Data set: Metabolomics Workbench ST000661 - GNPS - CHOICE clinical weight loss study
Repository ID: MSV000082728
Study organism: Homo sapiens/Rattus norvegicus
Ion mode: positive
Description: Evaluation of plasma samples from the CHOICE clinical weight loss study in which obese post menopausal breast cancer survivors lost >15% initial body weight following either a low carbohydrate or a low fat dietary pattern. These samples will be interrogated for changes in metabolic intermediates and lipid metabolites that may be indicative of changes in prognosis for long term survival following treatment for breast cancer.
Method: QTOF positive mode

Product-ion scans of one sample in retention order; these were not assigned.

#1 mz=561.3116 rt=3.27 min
mz[217.0185] = 1000; mz[501.2765] = 664; mz[501.3018] = 177; mz[559.5529] = 150; mz[543.3353] = 148; mz[525.3141] = 145; mz[561.3076] = 113; mz[543.3731] = 111; mz[519.2776] = 108; mz[501.3474] = 106; mz[324.1670] = 86; mz[520.2665] = 72; mz[519.2535] = 72; mz[367.2799] = 61

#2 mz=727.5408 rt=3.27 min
mz[667.5186] = 1000; mz[705.4709] = 149; mz[442.9997] = 146; mz[309.2108] = 131; mz[323.2244] = 108; mz[443.2673] = 103; mz[692.4808] = 97; mz[607.4986] = 96; mz[327.2384] = 70; mz[668.4008] = 56; mz[709.4557] = 46; mz[441.9785] = 41; mz[383.2499] = 34; mz[667.2762] = 33

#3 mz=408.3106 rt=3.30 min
mz[250.1780] = 1000; mz[221.1750] = 855; mz[408.3101] = 709; mz[307.2488] = 403; mz[266.1723] = 310; mz[362.3057] = 257; mz[81.0202] = 173; mz[195.0368] = 125; mz[178.1207] = 122; mz[206.1514] = 100; mz[150.0894] = 91; mz[164.1047] = 90; mz[220.1674] = 87; mz[248.1629] = 66

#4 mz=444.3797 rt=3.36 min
mz[426.3469] = 1000; mz[165.0901] = 829; mz[323.2309] = 667; mz[324.2289] = 639; mz[250.1846] = 562; mz[427.2496] = 500; mz[250.1098] = 485; mz[416.3539] = 461; mz[59.0638] = 459; mz[403.2535] = 454; mz[341.2384] = 447; mz[191.1217] = 402; mz[409.3257] = 392; mz[403.2373] = 389

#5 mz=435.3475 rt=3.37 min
mz[195.0379] = 1000; mz[153.0582] = 424; mz[352.2031] = 322; mz[389.3530] = 254; mz[319.2690] = 230; mz[98.9834] = 171; mz[351.2523] = 161; mz[149.0247] = 105; mz[334.2666] = 78; mz[169.0480] = 56; mz[149.1117] = 52

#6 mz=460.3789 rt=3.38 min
mz[460.3749] = 1000; mz[442.3612] = 170; mz[400.2670] = 162; mz[401.3408] = 54; mz[233.1687] = 41; mz[99.0529] = 40; mz[164.0664] = 35

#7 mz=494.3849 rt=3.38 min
mz[494.3856] = 1000; mz[416.3461] = 377; mz[476.3779] = 319; mz[388.3661] = 212; mz[434.3629] = 144; mz[362.3612] = 117; mz[453.2263] = 98; mz[138.0579] = 72; mz[228.0735] = 70; mz[440.3592] = 65; mz[175.1107] = 41; mz[476.4000] = 34; mz[458.3670] = 33; mz[448.3833] = 33

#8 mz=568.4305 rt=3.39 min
mz[568.4323] = 1000; mz[551.4528] = 971; mz[508.2338] = 377; mz[195.0403] = 177; mz[59.0660] = 170; mz[313.3086] = 150; mz[133.0856] = 144; mz[89.0605] = 117; mz[550.4175] = 99; mz[510.3072] = 96; mz[177.1106] = 75; mz[551.4866] = 66; mz[327.2005] = 51; mz[59.0617] = 38

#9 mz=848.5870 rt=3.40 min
mz[848.5878] = 1000; mz[521.3481] = 280; mz[659.4528] = 164; mz[813.5534] = 136; mz[293.2141] = 108; mz[795.5399] = 45; mz[831.5768] = 27; mz[575.4998] = 24; mz[830.5221] = 21; mz[830.5563] = 20; mz[641.4384] = 19; mz[275.2059] = 14; mz[831.5565] = 14; mz[812.4890] = 14

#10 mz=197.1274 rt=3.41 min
mz[116.9696] = 1000; mz[197.1287] = 741; mz[155.0830] = 529; mz[113.0352] = 452; mz[88.9355] = 216; mz[117.9696] = 213; mz[112.0767] = 138; mz[117.9803] = 107; mz[89.9454] = 62; mz[137.9020] = 58; mz[68.0559] = 54

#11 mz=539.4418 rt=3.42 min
mz[539.4433] = 1000; mz[59.0643] = 674; mz[480.3705] = 86; mz[434.3615] = 81; mz[184.0712] = 79; mz[479.2103] = 43; mz[463.3876] = 42; mz[175.1059] = 26

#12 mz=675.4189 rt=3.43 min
mz[195.0359] = 1000; mz[116.9678] = 77; mz[534.4352] = 24; mz[517.3428] = 24
